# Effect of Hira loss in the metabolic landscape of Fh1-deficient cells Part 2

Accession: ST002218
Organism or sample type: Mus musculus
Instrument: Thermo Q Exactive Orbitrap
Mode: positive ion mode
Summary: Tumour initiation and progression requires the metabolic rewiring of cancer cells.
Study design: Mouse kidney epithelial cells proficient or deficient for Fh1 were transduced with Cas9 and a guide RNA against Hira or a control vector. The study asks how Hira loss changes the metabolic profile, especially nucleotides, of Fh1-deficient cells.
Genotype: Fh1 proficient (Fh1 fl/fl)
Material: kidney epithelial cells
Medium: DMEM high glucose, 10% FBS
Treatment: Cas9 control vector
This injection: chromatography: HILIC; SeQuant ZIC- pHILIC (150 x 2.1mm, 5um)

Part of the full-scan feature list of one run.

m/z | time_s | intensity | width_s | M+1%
208.162 | 726 | 1.8e5 | 349 | -
831.532 | 726 | 1.7e5 | 9 | -
813.964 | 726 | 1.6e5 | 11 | -
148.080 | 726 | 1.4e5 | 16 | -
394.189 | 726 | 1.4e5 | 19 | -
506.296 | 726 | 1.2e5 | 9 | -
116.107 | 726 | 1.2e5 | 40 | -
114.091 | 728 | 1.4e6 | 372 | -
639.124 | 728 | 9.4e5 | 5 | -
830.944 | 728 | 2.9e5 | 19 | -
357.055 | 729 | 4.4e5 | 6 | -
233.042 | 729 | 3.1e5 | 9 | -
104.096 | 729 | 2.5e5 | 6 | -
104.118 | 729 | 2.2e5 | 7 | -
104.136 | 729 | 1.9e5 | 11 | -
688.894 | 729 | 1.6e5 | 15 | -
814.328 | 729 | 1.5e5 | 11 | -
104.112 | 729 | 1.5e5 | 11 | -
293.098 | 729 | 1.4e5 | 7 | -
142.026 | 729 | 1.2e5 | 7 | -
247.094 | 729 | 1.1e5 | 19 | -
138.055 | 730 | 5.7e5 | 10 | -
146.980 | 730 | 3.4e5 | 68 | -
105.104 | 730 | 1.9e5 | 14 | -
104.077 | 730 | 1.5e5 | 12 | -
268.103 | 731 | 2.9e5 | 10 | -
144.065 | 731 | 2.2e5 | 13 | -
336.894 | 733 | 7.7e5 | 27 | -
433.887 | 733 | 7.2e5 | 24 | -
221.077 | 733 | 4.1e5 | 13 | -
196.961 | 733 | 3.7e5 | 15 | -
357.934 | 733 | 1.9e5 | 29 | -
814.418 | 733 | 1.3e5 | 14 | -
507.918 | 733 | 1.2e5 | 19 | -
140.011 | 734 | 1.0e6 | 16 | -
294.938 | 734 | 1.2e5 | 13 | -
409.941 | 734 | 1.1e5 | 22 | -
706.940 | 735 | 1.6e5 | 15 | -
144.982 | 736 | 8.2e5 | 227 | -
248.088 | 736 | 5.3e5 | 11 | -
